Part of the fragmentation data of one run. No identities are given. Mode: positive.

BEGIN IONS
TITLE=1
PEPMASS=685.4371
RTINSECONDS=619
685.436 100
352.893 5
226.951 29
226.921 5
218.918 8
216.924 33
200.957 6
184.889 6
176.034 7
158.963 6
END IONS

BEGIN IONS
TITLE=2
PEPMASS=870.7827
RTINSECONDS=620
566.864 3
550.876 3
498.907 6
492.969 4
463.110 3
430.904 14
394.896 5
392.887 4
362.920 18
352.894 3
336.926 7
325.906 3
324.902 3
294.923 6
270.973 8
227.956 5
226.952 100
216.927 7
200.953 14
158.967 20
END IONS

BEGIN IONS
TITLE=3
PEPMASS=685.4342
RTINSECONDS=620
685.432 100
682.578 5
359.024 5
343.085 5
265.961 4
243.952 6
226.952 19
226.910 4
218.923 9
216.928 16
208.951 5
200.954 15
182.012 5
176.066 6
175.023 5
158.956 9
135.006 4
END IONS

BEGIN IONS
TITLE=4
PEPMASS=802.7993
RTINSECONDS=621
463.986 3
460.832 4
430.903 5
362.924 12
362.871 7
352.902 7
336.925 5
324.895 4
294.938 7
270.980 8
260.964 3
244.977 3
227.957 5
227.934 5
226.953 100
216.928 6
200.954 8
190.915 3
158.967 23
158.945 3
132.988 3
108.966 3
END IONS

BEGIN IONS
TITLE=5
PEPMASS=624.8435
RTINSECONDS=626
623.026 19
622.361 6
622.024 100
558.026 8
557.998 7
540.001 17
475.996 6
455.997 5
406.904 5
393.971 5
393.913 5
368.970 5
352.880 5
351.958 7
351.001 8
340.331 5
327.935 4
311.291 5
294.940 5
270.977 5
269.939 5
263.119 5
226.950 59
218.919 19
216.921 42
212.989 5
204.982 6
200.950 26
175.030 7
167.005 5
158.966 34
158.926 5
148.035 5
125.995 10
END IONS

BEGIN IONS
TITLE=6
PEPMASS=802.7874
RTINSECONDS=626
658.935 3
610.952 3
430.893 7
398.921 3
394.873 6
362.921 12
336.927 4
327.928 4
324.894 5
294.935 12
270.969 7
256.965 3
256.911 4
227.944 3
226.949 100
226.884 3
216.916 4
203.023 3
200.952 14
197.980 3
191.066 3
176.071 3
158.963 27
135.009 5
END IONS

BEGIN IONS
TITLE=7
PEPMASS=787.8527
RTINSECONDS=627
536.901 5
515.894 8
472.891 6
404.925 6
379.913 16
364.854 6
362.929 12
352.884 6
321.049 6
315.015 6
312.024 5
310.924 8
294.913 5
270.979 7
251.924 6
246.088 7
244.979 21
243.942 17
243.910 7
242.926 8
228.932 6
227.948 7
226.950 100
226.882 7
218.927 7
216.926 20
200.951 17
200.927 6
184.076 6
181.028 6
175.957 8
174.945 7
158.967 16
135.001 9
END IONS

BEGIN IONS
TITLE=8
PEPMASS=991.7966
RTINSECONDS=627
552.895 6
532.851 7
516.949 5
515.911 6
509.235 6
495.841 5
448.910 5
447.903 12
446.925 5
444.949 6
430.913 10
382.864 5
381.047 5
365.997 5
362.930 15
362.915 13
352.902 14
336.931 8
322.996 5
312.033 9
311.930 8
311.077 7
311.000 8
308.945 10
285.911 6
284.854 5
243.946 11
228.951 8
226.951 100
216.926 6
200.957 11
158.962 18
135.025 5
END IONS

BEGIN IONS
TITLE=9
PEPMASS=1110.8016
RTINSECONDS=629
770.855 10
702.890 8
702.836 6
702.624 5
634.875 12
598.961 4
567.892 5
566.888 9
499.914 6
498.900 25
472.899 5
437.193 4
431.938 4
430.915 43
430.840 5
363.844 4
362.924 31
347.004 4
327.014 5
294.929 13
243.953 11
227.955 7
226.953 100
226.912 6
216.922 5
200.955 8
158.967 21
END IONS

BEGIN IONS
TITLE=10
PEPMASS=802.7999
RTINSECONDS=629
600.963 3
501.099 3
490.706 3
464.769 3
431.909 4
430.904 9
430.870 7
394.892 4
363.920 3
362.936 10
335.109 4
294.933 8
270.984 6
227.963 5
226.952 100
216.922 6
200.955 22
158.966 21
158.930 3
135.009 4
134.991 6
END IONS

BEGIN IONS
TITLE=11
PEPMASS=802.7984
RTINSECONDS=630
498.918 3
467.214 3
464.884 3
430.908 8
394.968 4
392.880 5
378.888 5
366.891 4
363.928 4
362.927 16
359.985 4
336.911 4
329.214 4
294.943 11
270.976 6
256.976 4
256.910 5
243.946 4
227.944 4
226.952 100
216.921 6
200.951 15
175.039 3
158.967 24
135.002 5
134.024 3
END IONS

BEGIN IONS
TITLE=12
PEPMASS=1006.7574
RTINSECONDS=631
760.787 4
712.844 4
582.823 4
566.860 6
530.867 5
498.885 18
474.943 5
472.897 7
462.851 4
442.867 4
430.913 30
421.006 4
394.870 4
362.925 26
352.890 4
336.924 11
326.958 5
294.939 9
270.984 15
269.992 4
268.977 5
265.961 6
226.955 100
200.956 6
176.079 4
158.969 17
135.005 7
END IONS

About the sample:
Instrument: maXis
Sample: run type: blank; method: positive mode LC-MS/MS, maXis
Data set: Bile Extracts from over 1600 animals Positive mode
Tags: Bile Acids, Animals, Bile Salts
